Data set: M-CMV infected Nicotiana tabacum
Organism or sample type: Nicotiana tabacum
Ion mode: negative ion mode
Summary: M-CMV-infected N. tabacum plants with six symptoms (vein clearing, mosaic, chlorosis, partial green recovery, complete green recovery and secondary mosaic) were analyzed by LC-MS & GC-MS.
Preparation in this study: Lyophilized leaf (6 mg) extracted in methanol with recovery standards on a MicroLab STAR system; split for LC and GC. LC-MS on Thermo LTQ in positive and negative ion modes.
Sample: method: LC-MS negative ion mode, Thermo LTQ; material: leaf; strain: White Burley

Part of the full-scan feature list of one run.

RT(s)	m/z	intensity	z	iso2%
189	225.0	4.7e3	-	-
189	214.2	3.4e3	-	-
189	261.1	2.3e3	1	-
189	643.2	1.7e3	-	-
189	207.1	2.0e3	-	-
189	236.3	8.8e2	-	-
189	713.3	7.4e2	-	-
190	300.2	1.7e3	1	-
190	365.4	1.0e3	-	-
190	361.2	9.5e2	-	-
190	317.3	9.5e2	-	-
190	428.1	8.2e2	-	-
190	289.1	7.1e2	-	-
190	392.4	6.8e2	-	-
190	314.0	1.4e3	-	-
190	316.2	1.3e3	-	-
190	307.1	1.2e3	-	-
190	541.1	1.0e3	-	-
190	393.3	8.9e2	-	-
190	761.3	8.3e2	-	-
190	515.1	7.9e2	-	-
190	366.2	7.7e2	-	-
190	354.4	7.0e2	-	-
190	777.8	5.2e3	1	-
190	754.1	5.0e3	1	-
190	507.0	4.3e3	1	-
190	511.1	4.0e3	1	-
190	752.0	4.0e3	1	-
190	335.3	3.1e3	1	-
190	770.0	2.1e3	1	-
190	768.0	2.0e3	-	-
190	304.9	2.0e3	-	-
190	521.2	2.0e3	-	-
190	756.1	1.9e3	1	-
190	280.0	1.8e3	-	-
190	777.1	1.7e3	-	-
190	288.0	1.5e3	-	-
190	278.0	1.4e3	-	-
190	750.1	1.4e3	-	-
190	527.0	1.4e3	-	-
190	429.2	1.4e3	-	-
190	776.3	1.4e3	-	-
190	287.3	8.5e2	-	-
190	524.9	8.4e2	1	-
190	528.2	7.8e2	-	-
190	529.0	6.7e2	1	-
191	779.8	4.9e3	1	12
191	939.4	2.7e3	1	-
191	673.3	2.5e3	1	-
191	422.1	1.2e3	-	-
191	625.2	1.2e3	1	-
191	627.2	9.3e2	-	-
191	775.8	8.7e2	-	-
191	389.3	1.2e3	-	-
191	381.3	1.2e3	-	-
191	709.3	9.8e2	-	-
191	343.6	9.3e2	-	-
191	723.3	9.1e2	-	-
191	570.8	7.6e2	-	-
192	226.1	4.7e3	-	-
192	725.4	2.0e3	1	-
192	442.3	9.3e2	-	-
192	861.5	8.3e2	-	-
192	419.1	8.0e2	-	-
192	443.4	6.8e2	-	-
192	228.5	4.3e3	-	-
192	388.4	9.5e2	-	-
192	670.2	8.8e2	-	-
192	480.8	8.5e2	-	-
192	411.2	7.5e2	-	-
193	321.2	1.2e3	1	-
193	686.8	7.4e2	-	-
193	312.9	2.7e3	-	-
193	398.9	1.4e3	-	-
193	275.1	1.3e3	-	-
193	405.2	1.1e3	-	-
193	459.2	8.8e2	-	-
193	452.5	6.7e2	-	-
194	684.4	2.3e3	1	-
194	765.0	1.5e3	1	-
194	467.2	1.5e3	-	-
194	477.4	7.0e2	1	-
194	571.1	2.1e3	1	-
194	333.1	1.3e3	-	-
194	869.5	7.4e2	-	-
194	349.4	6.7e2	-	-
195	657.3	5.2e3	1	11
195	348.7	2.3e3	-	-
195	720.3	2.2e3	1	-
195	557.1	1.7e3	-	-
195	596.1	1.5e3	1	-
195	573.3	1.1e3	-	-
195	981.4	9.4e2	-	-
195	742.1	8.2e2	-	-
195	705.6	8.0e2	-	-
195	743.4	7.1e2	-	-
195	760.9	6.7e2	-	-
195	315.1	1.5e3	1	-
195	596.5	9.7e2	-	-
195	413.3	9.3e2	-	-
195	314.2	7.2e2	-	-
195	421.0	6.8e2	-	-
196	731.1	5.2e3	1	18
196	596.8	1.3e3	-	-
196	236.4	1.2e3	-	-
196	584.9	1.2e3	-	-
196	575.3	7.1e2	1	-
196	786.3	6.8e2	-	-
196	347.2	1.9e3	-	-
196	290.9	1.6e3	1	-
196	451.3	1.1e3	-	-
196	444.6	7.0e2	-	-
197	481.1	2.0e3	-	-
197	403.2	1.1e3	-	-
197	280.7	1.0e3	-	-
197	342.2	8.1e2	-	-
197	375.0	7.2e2	-	-
197	458.2	7.0e2	-	-
197	760.0	9.3e2	-	-
197	545.4	8.0e2	-	-
197	653.5	7.2e2	-	-
197	506.4	6.7e2	-	-
198	111.0	2.2e3	-	-
198	907.2	1.7e3	-	-
198	194.1	8.4e2	-	-
198	527.3	7.3e2	-	-
198	625.3	2.4e3	-	-
198	279.2	9.6e2	-	-
198	425.2	8.5e2	-	-
198	390.3	8.2e2	-	-
199	519.0	1.9e3	-	-
199	424.9	1.0e3	-	-
199	543.1	8.1e2	-	-
199	669.1	7.0e2	-	-
199	339.1	7.0e2	-	-
199	415.2	4.7e3	1	-
199	417.3	2.7e3	1	-
199	236.9	1.4e3	-	-
199	317.0	1.2e3	-	-
199	479.4	1.2e3	1	-
199	437.3	7.6e2	-	-
200	429.1	2.0e3	1	-
200	740.2	8.2e2	-	-
200	280.2	7.2e2	-	-
200	202.9	1.5e3	-	-
200	330.4	1.3e3	-	-
200	323.2	1.2e3	-	-
200	805.4	1.1e3	1	-
200	257.1	9.2e2	-	-
200	859.4	8.6e2	-	-
200	860.4	8.0e2	-	-
201	717.2	1.3e3	-	-
201	700.4	2.1e3	1	-
201	604.5	1.5e3	-	-
201	686.4	9.2e2	-	-
202	441.4	1.9e3	-	-
202	605.0	1.5e3	-	-
202	331.2	1.0e3	-	-
202	476.3	9.0e2	-	-
202	482.2	7.4e2	-	-
202	465.2	7.0e2	-	-
202	322.1	1.6e3	-	-
202	311.2	1.0e3	-	-
202	582.2	8.6e2	-	-
202	614.4	8.0e2	-	-
203	520.9	5.0e3	-	-
203	249.1	3.0e3	-	-
203	341.3	1.9e3	-	-
203	208.1	1.7e3	-	-
203	435.2	9.8e2	-	-
203	373.3	8.9e2	-	-
203	791.4	1.8e3	1	-
203	295.2	1.6e3	-	-
203	264.2	9.7e2	-	-
203	265.2	9.5e2	-	-
203	359.1	7.6e2	-	-
203	759.9	7.0e2	-	-
203	471.3	6.9e2	-	-
203	372.2	6.9e2	-	-
204	431.0	5.3e3	-	-
204	197.0	2.9e3	-	-
204	160.3	2.3e3	-	-
204	314.3	1.4e3	-	-
204	398.9	9.5e2	-	-
204	447.2	7.2e2	-	-
204	374.2	7.1e2	-	-
204	439.4	1.3e3	-	-
204	285.2	1.2e3	-	-
204	300.2	9.8e2	-	-
204	392.3	7.8e2	-	-
204	563.4	6.9e2	-	-
205	240.0	1.6e3	-	-
205	261.0	8.6e2	-	-
205	345.2	1.1e3	-	-
205	368.1	9.9e2	-	-
206	819.3	2.1e3	1	-
206	291.0	7.7e2	-	-
206	236.8	1.4e3	-	-
206	819.5	1.4e3	1	-
206	220.1	1.3e3	-	-
